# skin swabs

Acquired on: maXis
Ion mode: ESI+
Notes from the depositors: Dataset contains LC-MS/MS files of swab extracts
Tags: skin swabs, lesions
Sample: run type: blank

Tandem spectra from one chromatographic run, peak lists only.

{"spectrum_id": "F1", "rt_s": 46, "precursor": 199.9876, "data": {"96.9592": 151, "97.9647": 89, "117.9363": 275, "120.9408": 141, "128.9525": 525, "129.9539": 107, "139.9401": 94, "141.9583": 112, "158.0137": 117, "158.9639": 999, "159.0081": 116, "159.9648": 205, "162.1529": 75, "176.9699": 608, "178.9666": 112, "185.9919": 159, "199.9870": 292}}

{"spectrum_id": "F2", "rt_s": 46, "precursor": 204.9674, "data": {"103.9566": 43, "105.9385": 255, "114.9722": 104, "124.9683": 220, "128.9504": 709, "138.9498": 258, "145.9244": 290, "148.9764": 229, "161.0155": 217, "168.9951": 185, "176.9771": 185, "186.9557": 999, "187.9528": 313}}

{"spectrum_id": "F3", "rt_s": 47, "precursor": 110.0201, "data": {"77.9941": 37, "78.5027": 118, "89.5062": 525, "90.0078": 250, "98.5127": 999, "99.5194": 221, "110.0227": 457}}

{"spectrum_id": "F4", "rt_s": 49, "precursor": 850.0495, "data": {"228.2368": 58, "248.9124": 72, "274.1596": 18, "298.9213": 54, "480.2574": 68, "529.9503": 91, "543.9775": 45, "544.9562": 44, "556.3027": 58, "564.9822": 34, "580.1706": 47, "601.9079": 16, "655.9725": 18, "660.4911": 42, "675.9886": 57, "676.9844": 39, "696.0382": 54, "731.5161": 27, "739.6235": 64, "807.9241": 36, "807.9960": 999, "808.0840": 57, "808.9594": 104, "809.8005": 16, "809.9941": 68, "850.0417": 191}}

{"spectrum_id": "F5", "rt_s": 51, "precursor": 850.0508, "data": {"93.9403": 128, "155.9790": 74, "206.0049": 101, "227.0033": 98, "234.9625": 97, "236.9605": 109, "299.9308": 82, "321.9231": 59, "344.8450": 74, "392.8997": 75, "407.8196": 67, "425.7048": 69, "429.8199": 73, "449.9550": 78, "472.2130": 106, "482.7328": 106, "542.8333": 82, "630.7189": 82, "655.9658": 130, "656.8159": 95, "675.9795": 202, "706.7561": 65, "807.8962": 90, "808.0030": 999, "808.0789": 93, "808.9911": 143, "809.0413": 65, "809.9943": 69}}

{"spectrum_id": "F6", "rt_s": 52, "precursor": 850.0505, "data": {"228.9115": 146, "229.9177": 101, "230.9197": 108, "247.9315": 50, "300.8889": 133, "321.9472": 74, "340.9301": 53, "353.0310": 73, "414.8316": 59, "439.8855": 39, "440.9969": 67, "465.9344": 55, "583.9642": 43, "602.0091": 129, "635.9803": 69, "673.4788": 21, "675.9881": 299, "737.7684": 64, "791.9412": 69, "800.7765": 76, "807.9932": 999, "808.9896": 294, "810.0043": 55, "812.7832": 97, "816.8938": 34, "843.4074": 73, "850.0590": 422}}

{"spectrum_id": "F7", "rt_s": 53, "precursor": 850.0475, "data": {"227.9276": 93, "237.9661": 63, "246.9205": 48, "300.9158": 50, "357.9480": 80, "474.7629": 82, "482.9980": 91, "563.9883": 65, "594.0135": 65, "625.6328": 76, "655.9651": 109, "675.9799": 98, "708.4763": 38, "734.6044": 66, "807.9987": 999, "809.0127": 107, "809.0562": 35, "809.9895": 30, "850.0427": 231}}

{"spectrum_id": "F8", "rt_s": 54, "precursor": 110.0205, "data": {"98.0184": 999, "99.0151": 812, "99.9922": 230}}

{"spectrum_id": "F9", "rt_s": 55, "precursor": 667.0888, "data": {"127.0005": 42, "228.9136": 48, "246.9201": 37, "267.9445": 30, "274.9343": 42, "289.9357": 46, "292.9194": 97, "313.8883": 38, "336.8507": 20, "338.1424": 27, "354.9371": 23, "373.9520": 41, "393.9666": 63, "415.9721": 46, "477.9997": 44, "496.0027": 39, "519.9833": 42, "540.0118": 152, "543.6967": 31, "595.9645": 32, "622.0274": 999, "622.9652": 14, "623.0353": 145, "623.1028": 64, "624.0065": 37, "625.0295": 21}}

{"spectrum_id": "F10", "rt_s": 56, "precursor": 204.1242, "data": {"97.9704": 166, "117.9337": 280, "127.9772": 185, "135.9504": 228, "145.9167": 367, "161.9719": 339, "163.9366": 157, "173.0971": 293, "174.1088": 247, "176.9793": 228, "178.9986": 302, "186.8755": 49, "186.9539": 999, "186.9781": 305, "204.1261": 367}}

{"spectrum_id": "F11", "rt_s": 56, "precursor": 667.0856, "data": {"188.8332": 20, "227.9924": 20, "246.9609": 79, "267.9585": 18, "289.9361": 15, "308.9590": 67, "333.9508": 73, "352.9494": 58, "375.8961": 102, "393.9714": 62, "403.9464": 38, "415.9810": 50, "446.6650": 40, "450.3336": 100, "477.9864": 41, "478.9783": 76, "538.0095": 41, "540.0175": 87, "558.0175": 50, "621.8882": 73, "622.0274": 999, "623.0292": 178, "624.0288": 84, "625.9515": 29}}

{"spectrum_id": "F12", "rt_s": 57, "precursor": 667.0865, "data": {"227.9831": 33, "228.9142": 49, "267.9331": 48, "269.9519": 75, "351.9529": 33, "376.9507": 32, "393.9706": 67, "410.9760": 41, "411.9860": 43, "416.0067": 25, "449.7500": 59, "455.9842": 109, "457.9850": 42, "477.8763": 30, "477.9773": 65, "483.8951": 57, "496.6796": 63, "497.0126": 36, "540.0048": 109, "541.0086": 74, "543.0060": 21, "548.7858": 55, "558.0352": 62, "582.7518": 44, "600.9899": 53, "620.6706": 25, "622.0304": 999, "623.0402": 175}}

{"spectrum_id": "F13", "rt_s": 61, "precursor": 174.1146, "data": {"101.0492": 145, "101.0657": 168, "102.0541": 105, "109.0983": 86, "130.0847": 143, "133.9221": 84, "136.9300": 127, "144.1031": 140, "145.0873": 105, "150.0191": 119, "154.9660": 113, "155.9720": 103, "156.0966": 205, "163.0025": 110, "174.1127": 999}}

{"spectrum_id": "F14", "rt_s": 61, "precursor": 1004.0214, "data": {"84.0988": 138, "167.9398": 87, "229.9177": 184, "389.7142": 149, "471.9104": 61, "567.9686": 157, "677.9058": 186, "725.9019": 83, "763.0123": 103, "796.5450": 140, "872.3757": 105, "922.0059": 140, "925.6181": 70, "943.9979": 999}}

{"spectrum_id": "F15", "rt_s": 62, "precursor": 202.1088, "data": {"141.9371": 74, "150.9901": 400, "156.9797": 359, "159.9730": 553, "172.0979": 244, "174.1094": 253, "178.9778": 83, "202.1073": 999}}

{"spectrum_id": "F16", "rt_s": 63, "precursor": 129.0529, "data": {"86.9545": 361, "102.0930": 341, "109.0223": 447, "111.9688": 296, "129.0506": 999}}

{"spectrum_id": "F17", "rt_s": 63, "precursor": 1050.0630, "data": {"101.0015": 72, "129.0539": 999, "150.9366": 129, "195.1367": 103, "210.1511": 167, "317.0123": 86, "379.1174": 79, "604.8558": 69, "654.6771": 108, "668.5081": 67, "923.1511": 46, "989.7580": 54, "1026.9595": 80}}

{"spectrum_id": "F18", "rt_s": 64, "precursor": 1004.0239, "data": {"167.0733": 145, "322.9291": 80, "457.7468": 69, "521.8306": 69, "531.9717": 132, "559.6852": 74, "677.9644": 60, "708.8432": 98, "770.6736": 58, "910.5815": 87, "932.1591": 29, "943.9915": 999, "944.9833": 206, "985.0119": 76}}

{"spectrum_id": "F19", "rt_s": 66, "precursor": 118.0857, "data": {"114.9552": 120, "118.0882": 999}}

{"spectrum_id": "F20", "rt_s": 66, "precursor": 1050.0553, "data": {"129.0527": 999, "130.1130": 47, "170.0814": 106, "358.9690": 109, "475.8254": 111, "634.1111": 67, "654.8474": 195, "675.7474": 75, "943.9792": 175, "967.3240": 117, "969.7644": 48, "992.5550": 55, "1004.4428": 20}}

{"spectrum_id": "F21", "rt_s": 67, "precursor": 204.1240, "data": {"117.9356": 116, "130.0501": 208, "130.1250": 202, "145.9332": 147, "145.9880": 331, "163.9441": 245, "176.9981": 160, "186.1138": 147, "186.9683": 226, "186.9967": 171, "187.1131": 139, "204.1267": 999}}

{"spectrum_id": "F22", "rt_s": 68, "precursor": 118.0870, "data": {"118.0495": 24, "118.0870": 999, "118.2002": 48}}

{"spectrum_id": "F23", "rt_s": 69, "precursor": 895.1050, "data": {"446.8409": 93, "471.9928": 141, "475.8199": 41, "555.8951": 106, "559.1810": 38, "563.9501": 50, "564.9595": 113, "595.0186": 98, "596.5539": 110, "601.6758": 61, "605.7968": 83, "675.9759": 252, "694.0483": 23, "727.4160": 115, "744.7251": 63, "764.7032": 60, "808.0014": 999, "808.9964": 139, "849.9757": 22, "850.0468": 450, "851.0463": 65, "852.0029": 81, "852.3591": 48, "856.1306": 88}}

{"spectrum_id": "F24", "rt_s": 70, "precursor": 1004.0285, "data": {"488.8095": 184, "498.8193": 179, "533.8256": 150, "565.9626": 137, "567.6537": 92, "683.3445": 147, "738.6589": 131, "751.7007": 113, "827.9603": 108, "940.5844": 129, "944.0003": 999, "944.0704": 263, "944.9404": 34, "944.9978": 108, "946.0200": 74, "957.1164": 134, "957.9684": 103, "986.3343": 58}}

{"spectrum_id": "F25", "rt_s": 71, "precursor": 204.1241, "data": {"143.0251": 297, "155.9718": 46, "163.9373": 322, "169.1548": 343, "169.9786": 188, "175.1207": 405, "186.1024": 326, "186.9865": 439, "204.1209": 999}}

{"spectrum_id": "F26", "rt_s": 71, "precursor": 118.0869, "data": {"117.0590": 149, "118.0871": 999}}

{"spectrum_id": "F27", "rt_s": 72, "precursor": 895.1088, "data": {"359.9862": 114, "544.8276": 86, "558.6409": 169, "607.9594": 58, "655.9727": 128, "717.0338": 124, "737.5944": 94, "807.9955": 999, "808.0786": 28, "809.0379": 194, "834.4914": 118, "850.0587": 646, "852.1512": 156, "856.2336": 81}}

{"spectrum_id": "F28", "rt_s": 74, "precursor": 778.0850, "data": {"388.0140": 138, "469.9534": 95, "496.2396": 138, "506.3130": 48, "561.9692": 138, "693.9882": 999, "695.0153": 121, "698.7148": 115, "735.0035": 182, "736.0307": 180}}

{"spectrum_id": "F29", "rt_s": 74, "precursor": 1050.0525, "data": {"129.0513": 999, "129.1016": 18, "367.0300": 98, "513.8503": 101, "527.6669": 76, "547.9009": 65, "774.5446": 58, "775.4124": 58, "816.0536": 52, "865.1698": 69, "912.3325": 36, "921.9893": 79, "926.6877": 72, "931.4504": 94, "943.9713": 55, "944.0245": 154}}

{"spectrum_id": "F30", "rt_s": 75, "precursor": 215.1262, "data": {"99.0859": 271, "215.1243": 999}}

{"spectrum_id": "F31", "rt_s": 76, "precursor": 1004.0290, "data": {"479.7793": 185, "538.9219": 106, "549.6552": 188, "617.8322": 205, "811.7772": 106, "827.8641": 113, "943.9102": 130, "944.0062": 999, "945.0013": 359, "946.0139": 133, "949.0732": 133, "953.0948": 130}}

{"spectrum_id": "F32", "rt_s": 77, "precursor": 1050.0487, "data": {"129.0508": 999, "130.0547": 341, "349.1893": 251, "423.7240": 74, "476.8781": 185, "624.6336": 88, "796.2468": 148, "928.8466": 69, "944.0044": 83, "992.5820": 30}}

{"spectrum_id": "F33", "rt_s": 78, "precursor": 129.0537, "data": {"98.5122": 999, "98.9376": 774, "114.7774": 127}}

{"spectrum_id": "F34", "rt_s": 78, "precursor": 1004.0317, "data": {"253.2173": 75, "414.9143": 166, "415.8970": 106, "434.7982": 97, "482.1547": 68, "543.9835": 45, "617.7345": 55, "695.5288": 141, "789.9811": 67, "814.7208": 80, "866.6945": 39, "943.8904": 89, "943.9807": 999, "944.0798": 47, "945.0054": 136}}

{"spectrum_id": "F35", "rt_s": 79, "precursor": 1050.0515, "data": {"129.0538": 999, "153.0611": 159, "530.9556": 72, "623.6494": 105, "776.9030": 97, "786.5654": 101, "792.4746": 119, "797.0333": 56, "934.0007": 101, "943.9963": 108, "1003.9136": 105, "1005.9489": 238, "1008.4546": 52, "1011.9278": 81, "1012.4623": 38}}

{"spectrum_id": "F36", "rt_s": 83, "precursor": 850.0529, "data": {"228.8857": 85, "234.9643": 53, "256.9722": 106, "257.9489": 18, "304.7503": 29, "328.9781": 69, "338.9334": 57, "359.9474": 76, "374.0760": 65, "375.8102": 67, "378.9967": 84, "394.7732": 45, "411.9465": 40, "451.9543": 34, "472.0199": 35, "519.7719": 40, "543.9534": 34, "563.9687": 33, "675.9846": 101, "676.9727": 52, "765.9567": 63, "787.7910": 73, "808.0065": 999, "809.0064": 82, "836.1281": 21}}

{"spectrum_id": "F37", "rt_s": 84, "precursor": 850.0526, "data": {"177.9824": 131, "256.9229": 108, "257.7993": 105, "268.9313": 188, "299.9292": 69, "321.9286": 70, "359.9486": 87, "372.7300": 64, "431.9359": 25, "437.9371": 80, "474.9430": 69, "523.9574": 87, "524.2252": 87, "524.9727": 70, "566.9429": 124, "589.1243": 56, "635.6641": 80, "651.9445": 110, "655.9880": 56, "675.9707": 203, "764.6847": 36, "789.0059": 72, "807.9969": 999, "809.0012": 209, "809.0399": 75, "809.9948": 139, "850.0612": 508}}

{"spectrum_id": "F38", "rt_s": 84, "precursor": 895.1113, "data": {"149.9242": 229, "341.9291": 109, "359.9530": 49, "370.9726": 193, "397.4158": 176, "563.9785": 214, "581.2321": 92, "635.9568": 92, "644.8586": 141, "676.0906": 201, "676.9827": 159, "741.6467": 208, "788.6788": 150, "808.0037": 999, "809.0533": 103, "833.9915": 84, "850.0448": 313, "850.1119": 137, "850.1596": 69, "851.0423": 129}}

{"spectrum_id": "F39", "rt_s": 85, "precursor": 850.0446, "data": {"201.0719": 117, "226.1103": 64, "228.9122": 91, "245.9332": 178, "277.9046": 67, "299.9243": 141, "319.9360": 104, "451.9388": 78, "471.9454": 74, "520.7123": 70, "523.9557": 90, "541.9659": 118, "543.9687": 51, "564.5983": 48, "584.9768": 93, "675.9816": 83, "676.9959": 67, "730.6605": 67, "733.6689": 93, "776.8086": 90, "808.0115": 999, "808.2017": 74, "808.2556": 88, "808.3498": 159, "808.6921": 59, "809.0122": 269, "809.1497": 106, "850.0449": 376}}

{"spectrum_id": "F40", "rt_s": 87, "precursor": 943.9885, "data": {"228.1181": 138, "350.7725": 183, "444.5023": 73, "527.8547": 113, "535.6940": 70, "535.7267": 117, "604.7138": 77, "666.7422": 78, "681.5024": 50, "769.7455": 23, "769.9906": 80, "810.7292": 58, "867.6594": 82, "943.9921": 999}}

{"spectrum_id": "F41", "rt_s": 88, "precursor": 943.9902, "data": {"417.8094": 109, "545.7899": 155, "547.0343": 211, "572.8090": 161, "586.7267": 189, "644.0181": 183, "768.7302": 183, "773.6429": 155, "809.7444": 313, "819.8491": 133, "943.9953": 999}}

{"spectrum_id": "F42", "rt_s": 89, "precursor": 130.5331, "data": {"84.9666": 284, "110.0233": 412, "112.0737": 323, "113.9651": 999}}

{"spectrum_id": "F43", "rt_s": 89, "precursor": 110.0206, "data": {"88.5121": 169, "89.5064": 361, "98.5136": 999, "101.4000": 36}}

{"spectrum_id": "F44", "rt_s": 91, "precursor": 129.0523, "data": {"83.0510": 461, "112.0783": 170, "129.0531": 999}}

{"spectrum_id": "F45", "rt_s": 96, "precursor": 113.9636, "data": {"112.9682": 532, "113.0227": 647, "113.9657": 934, "114.0928": 999}}

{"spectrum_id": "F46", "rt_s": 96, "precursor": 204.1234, "data": {"117.0706": 243, "130.0840": 43, "133.9850": 298, "145.9300": 352, "161.9615": 215, "174.0939": 132, "174.1219": 186, "182.0008": 80, "186.1115": 326, "186.9582": 235, "204.1239": 999}}

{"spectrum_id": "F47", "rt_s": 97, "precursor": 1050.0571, "data": {"129.0529": 999, "143.0509": 130, "549.0144": 164, "642.5989": 34, "649.7094": 118, "715.6967": 95, "750.7534": 183, "760.1034": 50, "769.0817": 145, "846.8292": 137, "940.4954": 158, "943.9697": 101, "979.4278": 112, "986.2783": 84, "1005.9803": 67, "1033.1434": 156}}

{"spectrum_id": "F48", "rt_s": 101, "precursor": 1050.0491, "data": {"129.0526": 999, "462.7053": 117, "667.9941": 39, "668.7386": 85, "842.7595": 71, "864.5797": 75, "936.6980": 107, "984.7783": 137, "1013.7178": 59, "1018.7690": 97}}

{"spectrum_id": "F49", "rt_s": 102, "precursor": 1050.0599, "data": {"129.0546": 999, "131.0563": 134, "232.0701": 134, "535.8635": 69, "590.7020": 109, "590.8628": 99, "626.8212": 136, "680.5136": 113, "781.5585": 97, "787.0478": 109, "790.9270": 76, "872.0275": 130, "940.5788": 145, "944.0122": 239, "947.2177": 48, "1006.9683": 84, "1008.9744": 103}}

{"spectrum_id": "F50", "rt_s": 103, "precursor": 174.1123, "data": {"84.0441": 239, "88.0136": 140, "92.9017": 125, "101.0245": 236, "101.0974": 128, "101.1101": 113, "102.0504": 231, "113.0532": 47, "131.9264": 180, "137.9726": 162, "149.9489": 207, "150.0122": 133, "150.9413": 239, "155.9733": 157, "156.0992": 212, "174.1151": 999}}

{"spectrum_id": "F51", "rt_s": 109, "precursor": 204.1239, "data": {"114.9698": 191, "144.9558": 226, "158.9585": 148, "174.1124": 223, "175.1261": 226, "181.9529": 130, "186.1129": 246, "186.9548": 180, "187.1113": 191, "189.1408": 290, "204.1240": 999}}
